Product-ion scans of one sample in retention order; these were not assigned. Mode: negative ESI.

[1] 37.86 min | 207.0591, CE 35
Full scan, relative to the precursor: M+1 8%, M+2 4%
dominant (above 25% of base peak):
173.135	74.098
intermediate (5-25%):
189.016	161.040
minor (below 5%):
179.961	163.176	134.168

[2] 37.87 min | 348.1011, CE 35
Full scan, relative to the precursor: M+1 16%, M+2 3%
dominant (above 25% of base peak):
304.143	207.031

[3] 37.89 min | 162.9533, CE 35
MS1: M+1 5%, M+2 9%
dominant (above 25% of base peak):
127.057	124.982
minor (below 5%):
132.106	118.990

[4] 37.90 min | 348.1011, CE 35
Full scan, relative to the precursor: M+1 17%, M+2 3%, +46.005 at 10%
dominant (above 25% of base peak):
304.076	207.062

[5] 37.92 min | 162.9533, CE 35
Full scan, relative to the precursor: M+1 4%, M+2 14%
dominant (above 25% of base peak):
127.069	125.092
intermediate (5-25%):
121.047	118.921
minor (below 5%):
119.960	109.124	91.050	85.010

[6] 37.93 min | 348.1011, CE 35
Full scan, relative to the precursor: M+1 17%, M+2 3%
dominant (above 25% of base peak):
304.091	207.028

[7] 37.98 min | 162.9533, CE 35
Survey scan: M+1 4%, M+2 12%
dominant (above 25% of base peak):
127.043	124.963
intermediate (5-25%):
84.934
minor (below 5%):
125.982

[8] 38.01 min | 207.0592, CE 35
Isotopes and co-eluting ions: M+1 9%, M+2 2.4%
dominant (above 25% of base peak):
173.100	74.004
intermediate (5-25%):
189.140	161.112
minor (below 5%):
163.036	134.175

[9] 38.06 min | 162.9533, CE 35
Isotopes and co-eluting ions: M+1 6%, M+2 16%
dominant (above 25% of base peak):
127.063	125.107
intermediate (5-25%):
118.966
minor (below 5%):
145.186

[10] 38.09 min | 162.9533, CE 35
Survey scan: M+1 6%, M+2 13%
dominant (above 25% of base peak):
127.028	125.051
intermediate (5-25%):
118.977
minor (below 5%):
145.176	120.962

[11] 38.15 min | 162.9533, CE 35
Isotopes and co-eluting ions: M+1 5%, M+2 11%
dominant (above 25% of base peak):
127.070	125.042
intermediate (5-25%):
119.015
minor (below 5%):
120.121	90.940	87.122

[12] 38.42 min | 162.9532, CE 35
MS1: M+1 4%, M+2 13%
dominant (above 25% of base peak):
126.988	125.040
intermediate (5-25%):
118.956
minor (below 5%):
118.126

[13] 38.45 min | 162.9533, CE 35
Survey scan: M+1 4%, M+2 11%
dominant (above 25% of base peak):
126.978	124.998
intermediate (5-25%):
119.082
minor (below 5%):
134.931	116.896

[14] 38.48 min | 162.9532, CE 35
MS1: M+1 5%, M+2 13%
dominant (above 25% of base peak):
127.067	125.037
minor (below 5%):
118.960	117.003

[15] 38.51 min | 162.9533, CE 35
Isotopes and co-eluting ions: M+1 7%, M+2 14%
dominant (above 25% of base peak):
127.000	125.074
intermediate (5-25%):
118.962

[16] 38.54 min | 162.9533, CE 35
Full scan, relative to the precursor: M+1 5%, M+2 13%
dominant (above 25% of base peak):
162.954	127.054	124.959
intermediate (5-25%):
119.131

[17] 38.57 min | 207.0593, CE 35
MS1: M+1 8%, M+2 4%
dominant (above 25% of base peak):
173.032	74.032
intermediate (5-25%):
189.132	161.109
minor (below 5%):
163.141	83.935

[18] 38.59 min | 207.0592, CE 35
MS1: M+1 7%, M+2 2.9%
dominant (above 25% of base peak):
173.098	74.074
intermediate (5-25%):
189.099	161.154

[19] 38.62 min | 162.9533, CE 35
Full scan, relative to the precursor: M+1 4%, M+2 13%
dominant (above 25% of base peak):
127.054	125.044
intermediate (5-25%):
145.031	119.075

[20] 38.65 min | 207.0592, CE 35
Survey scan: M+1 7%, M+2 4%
dominant (above 25% of base peak):
173.094	74.061
intermediate (5-25%):
189.148	161.040
minor (below 5%):
163.167

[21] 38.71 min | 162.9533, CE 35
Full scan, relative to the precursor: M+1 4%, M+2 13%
dominant (above 25% of base peak):
127.054	125.055
intermediate (5-25%):
162.951
minor (below 5%):
134.881	104.974

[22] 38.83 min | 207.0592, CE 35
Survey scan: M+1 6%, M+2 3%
dominant (above 25% of base peak):
173.019	74.070
intermediate (5-25%):
189.136	161.101

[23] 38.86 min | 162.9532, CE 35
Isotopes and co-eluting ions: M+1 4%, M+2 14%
dominant (above 25% of base peak):
127.053	125.089
intermediate (5-25%):
119.036
minor (below 5%):
118.067	106.849	99.055	89.059	71.947	61.959

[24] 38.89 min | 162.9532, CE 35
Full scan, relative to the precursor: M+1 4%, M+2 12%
dominant (above 25% of base peak):
127.046	125.054
intermediate (5-25%):
145.115
minor (below 5%):
133.041	131.063

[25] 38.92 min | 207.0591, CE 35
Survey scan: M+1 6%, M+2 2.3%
dominant (above 25% of base peak):
173.141	74.057
intermediate (5-25%):
189.022	161.049
minor (below 5%):
163.145	134.043	83.974

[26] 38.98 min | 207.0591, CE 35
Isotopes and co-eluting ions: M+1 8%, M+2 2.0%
dominant (above 25% of base peak):
173.098	73.989
intermediate (5-25%):
189.119	161.086
minor (below 5%):
163.138	84.101	72.033

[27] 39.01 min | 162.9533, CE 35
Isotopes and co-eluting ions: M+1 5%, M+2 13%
dominant (above 25% of base peak):
127.041	125.024
intermediate (5-25%):
117.896

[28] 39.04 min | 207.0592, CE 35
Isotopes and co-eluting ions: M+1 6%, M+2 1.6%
dominant (above 25% of base peak):
173.131	74.033
intermediate (5-25%):
189.046	161.071
minor (below 5%):
163.121	134.151	83.987	72.081

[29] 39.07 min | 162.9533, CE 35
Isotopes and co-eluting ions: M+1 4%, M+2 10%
dominant (above 25% of base peak):
127.024	125.005
minor (below 5%):
135.173	108.977

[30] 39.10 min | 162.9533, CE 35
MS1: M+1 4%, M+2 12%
dominant (above 25% of base peak):
127.071	125.044
intermediate (5-25%):
118.971
minor (below 5%):
142.840	121.108	108.935	91.069

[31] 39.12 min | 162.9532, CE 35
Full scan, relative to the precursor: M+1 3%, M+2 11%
dominant (above 25% of base peak):
127.049	124.999
intermediate (5-25%):
119.081

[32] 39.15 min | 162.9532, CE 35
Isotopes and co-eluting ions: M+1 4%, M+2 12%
dominant (above 25% of base peak):
127.052	124.989
intermediate (5-25%):
119.141

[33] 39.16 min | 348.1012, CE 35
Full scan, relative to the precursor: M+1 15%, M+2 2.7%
dominant (above 25% of base peak):
304.082	207.130

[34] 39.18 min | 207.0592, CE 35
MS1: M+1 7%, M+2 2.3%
dominant (above 25% of base peak):
173.169	74.053
intermediate (5-25%):
189.003	160.978
minor (below 5%):
163.082	134.114	83.889

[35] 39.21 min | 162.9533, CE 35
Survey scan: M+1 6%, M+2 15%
dominant (above 25% of base peak):
126.963	124.995
intermediate (5-25%):
119.055	117.142
minor (below 5%):
135.175	112.873	100.133

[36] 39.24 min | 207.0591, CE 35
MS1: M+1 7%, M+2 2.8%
dominant (above 25% of base peak):
173.037	74.045
intermediate (5-25%):
189.099	161.107
minor (below 5%):
179.188	163.091	134.009	84.023

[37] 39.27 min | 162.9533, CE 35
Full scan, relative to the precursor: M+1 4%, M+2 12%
dominant (above 25% of base peak):
126.920	125.045
minor (below 5%):
119.101

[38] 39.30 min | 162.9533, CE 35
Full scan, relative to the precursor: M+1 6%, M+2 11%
dominant (above 25% of base peak):
127.073	124.988
intermediate (5-25%):
119.077	81.099
minor (below 5%):
100.916

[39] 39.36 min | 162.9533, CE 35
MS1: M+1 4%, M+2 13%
dominant (above 25% of base peak):
127.039	125.019
intermediate (5-25%):
145.144	118.880

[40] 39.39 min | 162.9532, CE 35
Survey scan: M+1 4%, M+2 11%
dominant (above 25% of base peak):
127.036	125.051
intermediate (5-25%):
119.145	89.116	84.964
minor (below 5%):
148.183

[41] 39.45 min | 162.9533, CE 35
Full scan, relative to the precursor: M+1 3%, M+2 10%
dominant (above 25% of base peak):
126.964	125.001
intermediate (5-25%):
118.984
minor (below 5%):
145.029	142.979	130.981	84.996

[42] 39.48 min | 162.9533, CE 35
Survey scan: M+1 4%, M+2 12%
dominant (above 25% of base peak):
126.944	125.073
intermediate (5-25%):
119.049
minor (below 5%):
135.044	134.141	89.063	73.103

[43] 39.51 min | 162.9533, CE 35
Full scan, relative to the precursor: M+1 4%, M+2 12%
dominant (above 25% of base peak):
126.989	125.056
minor (below 5%):
144.815

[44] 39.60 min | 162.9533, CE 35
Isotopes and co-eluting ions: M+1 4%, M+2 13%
dominant (above 25% of base peak):
127.080	124.990
minor (below 5%):
119.055

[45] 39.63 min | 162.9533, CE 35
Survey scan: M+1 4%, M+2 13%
dominant (above 25% of base peak):
127.047	124.952
intermediate (5-25%):
119.130
minor (below 5%):
145.052

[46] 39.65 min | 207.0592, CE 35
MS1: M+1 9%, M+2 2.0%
dominant (above 25% of base peak):
173.012	74.001
intermediate (5-25%):
189.067	161.064
minor (below 5%):
163.008	72.105

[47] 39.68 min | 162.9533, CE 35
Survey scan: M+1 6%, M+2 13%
dominant (above 25% of base peak):
127.028	125.106
minor (below 5%):
145.067	136.126	119.083	78.077

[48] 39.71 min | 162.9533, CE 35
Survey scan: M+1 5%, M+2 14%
dominant (above 25% of base peak):
127.082	125.047
intermediate (5-25%):
145.121
minor (below 5%):
134.913	134.126	121.061	119.092	113.153

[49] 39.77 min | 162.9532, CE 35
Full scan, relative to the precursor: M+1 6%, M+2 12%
dominant (above 25% of base peak):
127.078	125.036
intermediate (5-25%):
119.086
minor (below 5%):
142.911	134.994

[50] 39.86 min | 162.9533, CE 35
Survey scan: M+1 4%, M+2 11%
dominant (above 25% of base peak):
126.949	125.048
minor (below 5%):
119.101

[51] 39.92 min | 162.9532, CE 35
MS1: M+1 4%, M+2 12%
dominant (above 25% of base peak):
126.986	125.072
minor (below 5%):
119.171	78.280

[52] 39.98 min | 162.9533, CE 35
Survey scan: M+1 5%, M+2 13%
dominant (above 25% of base peak):
162.957	127.034	124.951
minor (below 5%):
120.135	118.857

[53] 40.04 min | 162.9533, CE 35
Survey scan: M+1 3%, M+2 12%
dominant (above 25% of base peak):
127.032	125.052
intermediate (5-25%):
145.089
minor (below 5%):
118.954

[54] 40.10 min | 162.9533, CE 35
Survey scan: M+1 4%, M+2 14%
dominant (above 25% of base peak):
127.077	124.987
minor (below 5%):
143.034	118.852	116.957	103.100

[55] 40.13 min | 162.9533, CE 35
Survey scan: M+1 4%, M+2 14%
dominant (above 25% of base peak):
127.086	125.039
intermediate (5-25%):
119.004
minor (below 5%):
135.148

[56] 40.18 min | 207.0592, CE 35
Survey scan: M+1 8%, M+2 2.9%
dominant (above 25% of base peak):
173.054	74.065
intermediate (5-25%):
189.156	161.097
minor (below 5%):
162.979	133.984	72.000

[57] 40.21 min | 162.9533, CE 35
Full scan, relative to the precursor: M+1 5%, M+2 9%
dominant (above 25% of base peak):
127.014	124.960
intermediate (5-25%):
119.092
minor (below 5%):
143.089

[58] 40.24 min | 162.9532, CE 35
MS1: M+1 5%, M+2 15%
dominant (above 25% of base peak):
126.949	125.064
minor (below 5%):
145.035	134.152	100.879

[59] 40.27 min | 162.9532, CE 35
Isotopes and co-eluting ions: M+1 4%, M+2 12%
dominant (above 25% of base peak):
127.024	125.016
minor (below 5%):
135.034	120.087	118.979	100.947

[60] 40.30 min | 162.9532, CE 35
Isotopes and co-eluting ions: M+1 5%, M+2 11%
dominant (above 25% of base peak):
126.931	125.076
intermediate (5-25%):
135.176

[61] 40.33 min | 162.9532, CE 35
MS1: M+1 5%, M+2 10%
dominant (above 25% of base peak):
126.984	125.016
minor (below 5%):
114.042	101.035

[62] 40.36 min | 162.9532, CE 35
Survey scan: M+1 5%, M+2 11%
dominant (above 25% of base peak):
127.017	125.069
minor (below 5%):
145.182	134.129

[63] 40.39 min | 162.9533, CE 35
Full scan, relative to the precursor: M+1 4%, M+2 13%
dominant (above 25% of base peak):
126.986	125.013
intermediate (5-25%):
119.014
minor (below 5%):
145.050

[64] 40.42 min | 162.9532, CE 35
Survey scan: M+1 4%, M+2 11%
dominant (above 25% of base peak):
127.054	125.058
minor (below 5%):
119.055	116.125

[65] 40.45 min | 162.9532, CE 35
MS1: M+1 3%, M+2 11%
dominant (above 25% of base peak):
127.047	124.953
minor (below 5%):
145.171	144.097	59.031

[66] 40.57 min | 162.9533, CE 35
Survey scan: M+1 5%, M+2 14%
dominant (above 25% of base peak):
127.060	125.049
minor (below 5%):
119.115	114.927

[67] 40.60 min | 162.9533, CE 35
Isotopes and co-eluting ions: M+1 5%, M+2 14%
dominant (above 25% of base peak):
126.992	125.071
minor (below 5%):
145.051

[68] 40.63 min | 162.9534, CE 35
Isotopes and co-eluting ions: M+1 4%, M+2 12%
dominant (above 25% of base peak):
127.026	125.034
intermediate (5-25%):
119.075
minor (below 5%):
98.016

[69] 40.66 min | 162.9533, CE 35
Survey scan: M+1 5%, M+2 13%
dominant (above 25% of base peak):
127.039	125.089
intermediate (5-25%):
119.076
minor (below 5%):
145.108	135.134	116.973

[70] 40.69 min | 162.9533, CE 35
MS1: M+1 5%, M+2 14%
dominant (above 25% of base peak):
127.029	125.006
minor (below 5%):
62.044

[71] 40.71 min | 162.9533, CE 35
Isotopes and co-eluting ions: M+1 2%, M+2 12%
dominant (above 25% of base peak):
127.007	125.039
intermediate (5-25%):
118.966
minor (below 5%):
143.063	94.912

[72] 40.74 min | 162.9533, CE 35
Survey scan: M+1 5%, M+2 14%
dominant (above 25% of base peak):
126.967	125.081
intermediate (5-25%):
118.963
minor (below 5%):
134.953	120.138

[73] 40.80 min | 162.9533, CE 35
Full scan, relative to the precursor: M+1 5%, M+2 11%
dominant (above 25% of base peak):
127.043	125.054
minor (below 5%):
85.078

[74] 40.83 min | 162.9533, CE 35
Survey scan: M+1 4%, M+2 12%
dominant (above 25% of base peak):
127.085	125.028
minor (below 5%):
122.138

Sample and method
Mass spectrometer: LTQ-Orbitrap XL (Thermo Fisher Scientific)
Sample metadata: blank or medium control
Project: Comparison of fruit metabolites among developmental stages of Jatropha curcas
